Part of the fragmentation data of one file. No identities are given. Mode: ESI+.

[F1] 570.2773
m_z = [538.269, 527.272, 526.270, 500.238, 499.240, 498.239, 497.230, 484.207, 483.209, 482.208, 264.127, 259.118, 222.117, 178.109, 151.080, 150.077, 103.058, 73.047];
intensity = [4, 4, 12, 10, 28, 86, 8, 4, 9, 28, 4, 14, 3, 26, 6, 100, 6, 31];

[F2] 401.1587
m_z = [401.159, 399.142, 387.126, 386.129, 385.127, 281.102, 237.093, 236.080, 235.078, 220.085, 219.083, 210.064, 209.062, 192.096, 179.088, 177.072, 151.057, 73.047];
intensity = [100, 2, 3, 10, 37, 6, 7, 12, 90, 3, 21, 2, 23, 7, 8, 3, 2, 10];

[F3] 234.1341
m_z = [202.126, 175.170, 174.168, 173.155, 172.152, 162.095, 162.039, 160.134, 159.139, 158.136, 146.118, 146.064, 145.123, 144.121, 118.105, 100.112, 84.081, 72.081];
intensity = [8, 8, 71, 11, 90, 40, 9, 15, 43, 100, 19, 45, 38, 77, 39, 15, 8, 27];

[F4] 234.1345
m_z = [234.135, 220.101, 219.104, 218.103, 192.105, 191.109, 190.108, 184.116, 172.115, 147.084, 147.066, 145.086, 144.084, 128.053, 118.086, 117.091, 116.089, 73.047];
intensity = [43, 4, 9, 76, 3, 17, 79, 3, 9, 22, 4, 5, 56, 3, 2, 6, 100, 12];

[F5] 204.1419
m_z = [204.142, 202.126, 190.108, 189.113, 188.111, 174.095, 160.152, 158.136, 144.120, 130.105, 115.095, 114.092, 73.047, 72.045];
intensity = [51, 4, 3, 11, 100, 8, 1, 1, 1, 6, 1, 23, 9, 4];

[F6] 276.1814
m_z = [276.181, 274.166, 262.148, 261.152, 260.150, 233.157, 232.155, 218.103, 214.162, 191.092, 186.131, 170.100, 159.139, 159.084, 158.136, 147.084, 86.097, 73.047];
intensity = [41, 5, 4, 11, 61, 7, 37, 11, 5, 6, 36, 8, 12, 5, 100, 19, 14, 13];

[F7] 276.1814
m_z = [276.181, 274.166, 262.148, 261.151, 260.150, 233.156, 232.155, 218.103, 214.162, 191.092, 186.131, 170.100, 159.138, 159.084, 158.136, 147.084, 86.097, 73.047];
intensity = [40, 5, 4, 10, 59, 6, 36, 11, 5, 6, 31, 8, 11, 4, 100, 19, 11, 13];

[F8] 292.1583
m_z = [292.158, 278.125, 277.128, 276.127, 250.130, 249.133, 248.132, 246.116, 202.108, 177.076, 176.110, 175.114, 174.113, 172.098, 147.066, 103.058, 102.074, 73.047];
intensity = [33, 9, 21, 100, 7, 15, 74, 3, 10, 5, 6, 12, 90, 7, 10, 4, 8, 17];

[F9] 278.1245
m_z = [278.124, 262.093, 245.066, 234.097, 220.082, 202.071, 188.074, 174.095, 162.076, 161.081, 160.079, 147.065, 146.064, 130.032, 117.037, 116.089, 75.026, 73.047];
intensity = [31, 7, 5, 6, 2, 4, 6, 4, 3, 14, 100, 4, 22, 20, 11, 4, 5, 13];

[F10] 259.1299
m_z = [259.130, 245.097, 244.100, 243.098, 231.134, 215.103, 197.110, 188.093, 187.090, 171.059, 169.079, 143.064, 132.084, 116.089, 116.053, 115.081, 100.058, 73.047];
intensity = [70, 6, 16, 100, 23, 18, 7, 8, 11, 9, 23, 10, 9, 13, 34, 15, 11, 10];

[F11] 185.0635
m_z = [185.063, 171.030, 170.034, 169.032, 126.044, 125.042, 96.017, 95.013, 74.048, 73.047];
intensity = [49, 3, 10, 97, 1, 13, 5, 100, 1, 30];

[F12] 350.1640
m_z = [350.164, 335.134, 334.133, 306.138, 232.119, 219.104, 218.103, 206.109, 205.108, 202.072, 174.095, 161.099, 160.079, 147.066, 146.063, 117.037, 75.026, 73.047];
intensity = [54, 13, 52, 19, 43, 15, 100, 9, 60, 53, 28, 8, 14, 12, 10, 14, 9, 44];

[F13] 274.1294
m_z = [274.129, 260.096, 259.100, 258.098, 232.101, 231.105, 230.103, 202.090, 158.081, 157.086, 156.084, 147.066, 129.037, 84.045, 75.026, 73.047, 55.054, 55.018];
intensity = [49, 2, 7, 38, 6, 16, 100, 8, 2, 4, 41, 3, 5, 6, 2, 11, 2, 3];

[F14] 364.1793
m_z = [364.179, 350.146, 349.149, 348.148, 346.169, 320.153, 302.160, 276.127, 275.131, 274.130, 258.098, 247.135, 246.134, 230.103, 147.083, 147.066, 75.026, 73.047];
intensity = [44, 8, 21, 90, 8, 12, 9, 7, 17, 100, 18, 7, 42, 16, 11, 17, 21, 49];

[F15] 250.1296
m_z = [250.130, 235.099, 234.098, 206.103, 188.111, 161.081, 160.115, 160.079, 145.049, 144.048, 134.081, 133.086, 132.084, 117.054, 116.053, 103.057, 75.026, 73.047];
intensity = [37, 3, 22, 8, 9, 3, 5, 29, 2, 25, 3, 7, 100, 4, 62, 2, 4, 11];

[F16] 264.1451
m_z = [264.145, 249.115, 248.114, 220.119, 219.111, 202.126, 175.097, 174.095, 159.149, 158.063, 147.102, 146.100, 132.048, 130.069, 117.073, 75.026, 73.047, 56.050];
intensity = [53, 6, 38, 20, 6, 19, 9, 100, 9, 22, 11, 64, 20, 43, 21, 6, 26, 5];

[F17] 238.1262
m_z = [238.126, 223.097, 222.095, 202.126, 160.112, 149.115, 148.112, 146.063, 130.065, 121.084, 120.081, 91.055, 75.026, 73.047];
intensity = [16, 1, 9, 2, 2, 1, 13, 10, 1, 8, 100, 1, 2, 5];

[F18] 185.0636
m_z = [185.064, 171.031, 170.034, 169.032, 126.044, 125.042, 96.017, 95.013, 74.048, 73.047];
intensity = [58, 2, 12, 96, 1, 18, 6, 100, 2, 33];

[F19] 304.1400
m_z = [304.140, 290.107, 289.110, 288.109, 260.113, 244.119, 216.124, 214.090, 188.093, 187.097, 186.095, 142.105, 114.055, 98.097, 75.044, 75.026, 73.047, 70.065];
intensity = [22, 2, 7, 35, 2, 6, 3, 3, 4, 10, 100, 10, 5, 2, 2, 4, 11, 4];

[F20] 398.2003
m_z = [398.200, 384.169, 383.170, 382.169, 354.174, 336.181, 308.150, 280.155, 220.101, 219.105, 218.103, 208.116, 179.089, 147.084, 100.058, 75.026, 74.044, 73.047];
intensity = [59, 9, 21, 74, 14, 5, 6, 10, 7, 15, 100, 7, 11, 12, 6, 12, 5, 47];

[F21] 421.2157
m_z = [421.216, 406.186, 405.185, 377.191, 332.150, 292.151, 291.150, 276.127, 230.136, 218.103, 204.120, 204.102, 203.108, 202.105, 130.065, 75.026, 74.043, 73.047];
intensity = [11, 4, 14, 3, 6, 3, 11, 2, 8, 6, 2, 6, 15, 100, 5, 4, 2, 18];

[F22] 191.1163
m_z = [191.116, 178.091, 177.094, 176.178, 175.112, 162.095, 161.099, 160.098, 148.079, 147.083, 146.046, 130.051, 100.004, 89.042, 86.042, 75.026, 73.047, 59.031];
intensity = [100, 31, 70, 9, 3, 4, 6, 45, 12, 31, 9, 5, 4, 10, 30, 3, 23, 23];

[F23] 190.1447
m_z = [190.145, 188.129, 175.115, 174.113, 172.152, 159.139, 158.136, 144.121, 130.105, 128.032, 80.050, 57.070, 55.054];
intensity = [3, 2, 9, 100, 3, 2, 19, 10, 5, 2, 1, 3, 1];

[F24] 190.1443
m_z = [190.144, 188.129, 176.111, 175.115, 174.114, 100.058, 73.047, 59.031];
intensity = [5, 5, 8, 20, 100, 2, 2, 1];

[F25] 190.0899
m_z = [190.090, 176.056, 175.060, 174.059, 172.152, 168.063, 160.079, 158.136, 131.089, 114.074, 101.043, 100.040, 89.042, 75.026, 74.048, 73.047, 72.045, 59.049];
intensity = [64, 2, 6, 67, 3, 4, 4, 3, 9, 3, 4, 100, 5, 3, 3, 48, 22, 2];

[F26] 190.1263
m_z = [190.126, 188.111, 176.093, 175.097, 174.095, 130.105, 101.079, 100.076, 73.047, 72.045];
intensity = [45, 3, 3, 10, 100, 3, 1, 21, 6, 3];

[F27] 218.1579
m_z = [218.158, 216.142, 204.124, 203.129, 202.126, 189.113, 188.110, 172.152, 162.095, 158.136, 146.064, 144.121, 140.071, 128.107, 75.026, 73.047, 72.045, 57.070];
intensity = [54, 5, 3, 11, 100, 1, 11, 1, 2, 2, 5, 3, 2, 15, 2, 8, 19, 5];

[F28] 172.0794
m_z = [172.079, 158.045, 157.050, 156.048, 155.072, 154.069, 130.123, 100.039, 99.044, 91.058, 86.060, 82.029, 75.026, 74.048, 73.047, 72.044, 58.065, 55.018];
intensity = [100, 2, 5, 54, 1, 7, 5, 3, 2, 4, 2, 4, 3, 2, 28, 2, 1, 3];

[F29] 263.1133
m_z = [263.113, 249.080, 248.084, 247.082, 175.062, 174.065, 173.063, 148.066, 147.066, 129.055, 101.024, 75.026, 73.047];
intensity = [1, 1, 3, 17, 3, 11, 100, 1, 11, 2, 6, 2, 6];

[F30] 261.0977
m_z = [261.098, 247.064, 246.068, 245.067, 173.045, 173.027, 172.050, 171.048, 147.066, 143.053, 127.039, 99.008, 83.032, 75.026, 74.048, 73.047, 55.018];
intensity = [57, 6, 16, 100, 4, 1, 9, 94, 3, 5, 2, 6, 2, 7, 1, 19, 2];

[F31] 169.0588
m_z = [169.059, 156.122, 155.118, 130.123, 124.037, 114.016, 111.104, 100.113, 99.056, 98.097, 96.006, 72.081, 71.061, 68.994, 61.028, 58.073, 57.070, 56.062];
intensity = [39, 8, 100, 2, 6, 2, 2, 4, 4, 4, 3, 6, 3, 2, 2, 2, 8, 13];

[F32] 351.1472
m_z = [351.147, 336.118, 335.117, 307.122, 289.129, 263.132, 245.066, 235.100, 234.104, 233.103, 191.092, 189.113, 171.048, 161.063, 147.066, 75.026, 73.047, 55.018];
intensity = [4, 6, 25, 10, 3, 3, 12, 5, 15, 100, 4, 10, 6, 3, 15, 8, 40, 3];

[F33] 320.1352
m_z = [320.135, 305.105, 304.104, 244.119, 230.085, 200.074, 198.058, 186.058, 172.079, 156.047, 147.066, 91.058, 84.045, 82.029, 75.026, 74.048, 73.047, 55.018];
intensity = [2, 2, 11, 8, 3, 2, 1, 1, 3, 5, 7, 1, 1, 2, 8, 5, 100, 1];

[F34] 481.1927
m_z = [467.161, 466.163, 465.162, 392.143, 391.143, 375.111, 347.116, 274.099, 273.098, 229.053, 201.058, 173.063, 147.066, 129.073, 91.058, 75.026, 74.047, 73.047];
intensity = [8, 14, 42, 10, 38, 14, 7, 8, 48, 5, 10, 5, 11, 5, 14, 52, 5, 100];

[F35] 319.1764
m_z = [263.111, 221.083, 129.034, 128.032, 108.081, 95.086, 87.044, 81.070, 80.049, 79.054, 75.026, 74.048, 73.047, 69.070, 59.049, 57.070, 56.062, 55.054];
intensity = [14, 4, 4, 100, 7, 5, 82, 4, 29, 4, 45, 6, 80, 32, 24, 40, 35, 21];

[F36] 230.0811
m_z = [214.050, 184.040, 143.013, 142.047, 141.035, 140.032, 128.032, 105.054, 104.059, 103.057, 77.022, 75.026, 74.047, 73.047];
intensity = [2, 2, 1, 1, 4, 100, 6, 2, 5, 46, 2, 2, 1, 15];

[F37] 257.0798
m_z = [257.080, 243.046, 242.049, 241.048, 133.015];
intensity = [100, 5, 10, 77, 1];

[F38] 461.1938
m_z = [299.123, 261.115, 260.119, 259.117, 217.106, 213.105, 185.073, 169.067, 153.065, 147.065, 141.065, 129.073, 117.036, 114.037, 113.034, 103.057, 75.026, 73.047];
intensity = [6, 13, 39, 87, 12, 7, 20, 25, 8, 8, 37, 8, 6, 8, 100, 19, 13, 69];

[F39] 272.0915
m_z = [256.061, 183.045, 182.042, 162.036, 159.083, 154.047, 112.039, 75.026, 73.047, 59.049, 55.054];
intensity = [2, 18, 100, 2, 1, 6, 1, 3, 4, 1, 2];

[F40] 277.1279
m_z = [262.098, 261.096, 189.076, 188.080, 187.078, 159.083, 147.065, 75.026, 73.047, 57.070, 55.054];
intensity = [4, 13, 5, 27, 100, 2, 2, 7, 12, 3, 4];

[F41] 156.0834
m_z = [156.083, 147.065, 146.081, 143.052, 142.068, 140.089, 115.069, 102.073, 100.058, 87.044, 86.060, 75.026, 74.047, 73.047, 70.065, 69.033, 68.049, 59.031];
intensity = [3, 26, 7, 24, 26, 12, 3, 3, 6, 4, 26, 33, 3, 100, 7, 30, 62, 13];

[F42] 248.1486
m_z = [232.119, 230.138, 160.085, 159.083, 158.099, 148.067, 147.065, 146.081, 143.052, 142.068, 100.058, 86.042, 75.026, 74.047, 73.047, 70.065, 69.033, 68.049];
intensity = [21, 8, 8, 29, 29, 7, 28, 16, 17, 32, 9, 26, 42, 12, 100, 8, 24, 44];

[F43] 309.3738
m_z = [309.374, 293.346, 153.199, 149.093, 135.078, 133.060, 132.055, 121.056, 120.055, 119.049, 118.042, 108.135, 90.126, 76.032, 75.026, 73.047, 60.085, 58.037];
intensity = [12, 2, 2, 8, 6, 2, 12, 5, 62, 28, 3, 2, 4, 58, 7, 100, 1, 6];

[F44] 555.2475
m_z = [541.213, 540.215, 539.214, 466.198, 465.195, 421.169, 375.145, 347.151, 246.103, 245.101, 147.065, 129.036, 91.057, 76.026, 75.026, 74.047, 73.047, 59.049];
intensity = [2, 3, 4, 1, 3, 1, 1, 2, 2, 12, 15, 1, 5, 1, 43, 7, 100, 2];

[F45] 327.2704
m_z = [327.270, 311.239, 237.220, 235.205, 151.148, 137.132, 117.036, 111.117, 109.101, 97.101, 95.085, 83.085, 81.070, 75.026, 73.047, 69.070, 57.070, 55.054];
intensity = [90, 36, 38, 20, 20, 20, 31, 35, 24, 44, 27, 43, 27, 60, 100, 38, 27, 29];

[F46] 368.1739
m_z = [368.174, 355.142, 354.141, 353.144, 352.143, 147.065, 100.057, 99.037, 75.026, 74.047, 73.047, 59.031, 58.023];
intensity = [96, 5, 23, 34, 100, 1, 1, 2, 5, 6, 88, 3, 2];

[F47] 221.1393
m_z = [221.139, 219.123, 206.109, 205.108, 178.078, 177.077, 149.063, 149.045, 148.067, 147.066, 133.086, 132.091, 131.089, 130.081, 115.058, 103.058, 73.047, 59.049];
intensity = [15, 4, 5, 36, 7, 52, 10, 3, 14, 100, 3, 9, 90, 13, 4, 36, 19, 4];

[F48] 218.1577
m_z = [218.158, 216.142, 204.124, 203.128, 202.126, 174.168, 174.095, 158.137, 146.118, 130.105, 129.111, 128.107, 73.047, 72.045, 58.074, 58.066, 57.070, 55.055];
intensity = [57, 7, 3, 11, 100, 2, 10, 1, 1, 7, 2, 26, 9, 7, 1, 2, 5, 1];

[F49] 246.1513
m_z = [246.151, 232.118, 231.122, 230.120, 204.141, 200.146, 189.081, 185.099, 158.099, 156.102, 132.084, 101.060, 97.065, 86.096, 70.065, 61.028, 59.049, 55.054];
intensity = [85, 5, 20, 66, 10, 13, 18, 23, 17, 18, 71, 9, 53, 78, 36, 52, 18, 100];

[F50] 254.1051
m_z = [175.113, 174.112, 146.045, 135.029, 117.090, 116.089, 102.073, 101.059, 100.058, 92.016, 86.042, 76.024, 75.026, 74.047, 73.047, 62.990, 61.011, 58.023];
intensity = [11, 9, 9, 11, 10, 17, 13, 7, 23, 17, 11, 9, 62, 32, 100, 84, 7, 10];

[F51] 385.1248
m_z = [328.142, 313.111, 312.111, 311.115, 310.114, 191.127, 190.125, 189.129, 176.110, 175.113, 174.112, 149.045, 147.065, 146.045, 137.008, 117.090, 116.089, 73.047];
intensity = [18, 8, 43, 18, 36, 8, 17, 34, 31, 10, 34, 10, 16, 7, 22, 27, 100, 33];

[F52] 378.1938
m_z = [378.194, 364.161, 363.164, 362.163, 289.145, 288.144, 272.112, 261.150, 260.149, 244.118, 216.104, 147.083, 129.036, 98.060, 75.026, 74.046, 73.047, 55.054];
intensity = [22, 6, 15, 16, 10, 20, 14, 10, 19, 8, 8, 15, 6, 6, 44, 6, 100, 9];

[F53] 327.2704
m_z = [327.270, 314.257, 313.255, 239.236, 129.036, 117.037, 111.117, 97.101, 95.085, 85.101, 83.085, 75.026, 73.047, 71.085, 69.070, 58.073, 57.070, 55.054];
intensity = [68, 22, 56, 20, 9, 85, 8, 17, 10, 21, 18, 38, 61, 30, 22, 6, 100, 25];

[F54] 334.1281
m_z = [334.128, 321.097, 320.096, 319.099, 318.097, 305.122, 304.117, 290.121, 289.131, 245.080, 244.078, 231.107, 217.087, 216.083, 144.044, 115.054, 74.048, 73.047];
intensity = [100, 1, 7, 14, 34, 1, 2, 1, 1, 1, 2, 3, 1, 3, 1, 1, 1, 12];

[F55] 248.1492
m_z = [216.141, 204.141, 178.107, 177.112, 176.110, 161.080, 160.079, 158.099, 142.068, 130.105, 114.091, 98.097, 87.100, 86.096, 75.026, 74.042, 73.047, 59.069];
intensity = [7, 5, 4, 14, 100, 10, 73, 5, 10, 4, 5, 14, 6, 69, 12, 6, 14, 42];

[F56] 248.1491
m_z = [248.149, 232.118, 204.123, 160.079, 159.101, 158.099, 147.083, 142.068, 131.106, 130.105, 86.096, 75.026, 74.043, 73.047, 71.049, 59.049, 58.065, 56.062];
intensity = [6, 11, 9, 6, 6, 21, 14, 6, 10, 47, 6, 20, 10, 35, 11, 12, 100, 20];

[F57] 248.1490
m_z = [248.149, 233.119, 232.118, 205.124, 204.123, 186.131, 160.079, 159.101, 158.099, 147.083, 142.068, 131.106, 130.105, 86.097, 75.026, 73.047, 59.049, 58.065];
intensity = [16, 14, 35, 15, 48, 6, 7, 15, 40, 17, 9, 20, 100, 5, 6, 19, 6, 63];

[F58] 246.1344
m_z = [176.110, 160.078, 158.099, 147.083, 142.068, 103.021, 86.096, 75.026, 74.043, 73.047, 72.081, 71.086, 69.070, 59.049, 58.065, 57.070, 56.062, 55.054];
intensity = [4, 12, 4, 7, 4, 2, 10, 17, 5, 50, 2, 5, 5, 10, 100, 17, 11, 4];

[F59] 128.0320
m_z = [128.032, 112.112, 110.022, 108.026, 103.074, 102.074, 100.058, 88.060, 87.041, 86.042, 80.050, 77.022, 75.026, 74.048, 73.047, 59.031, 58.029, 57.070];
intensity = [100, 5, 4, 6, 2, 21, 3, 2, 2, 35, 2, 3, 3, 3, 45, 3, 3, 4];

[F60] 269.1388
m_z = [269.139, 267.124, 255.107, 254.110, 253.108, 128.032, 75.044, 74.048, 73.047];
intensity = [45, 4, 5, 20, 100, 1, 1, 2, 51];
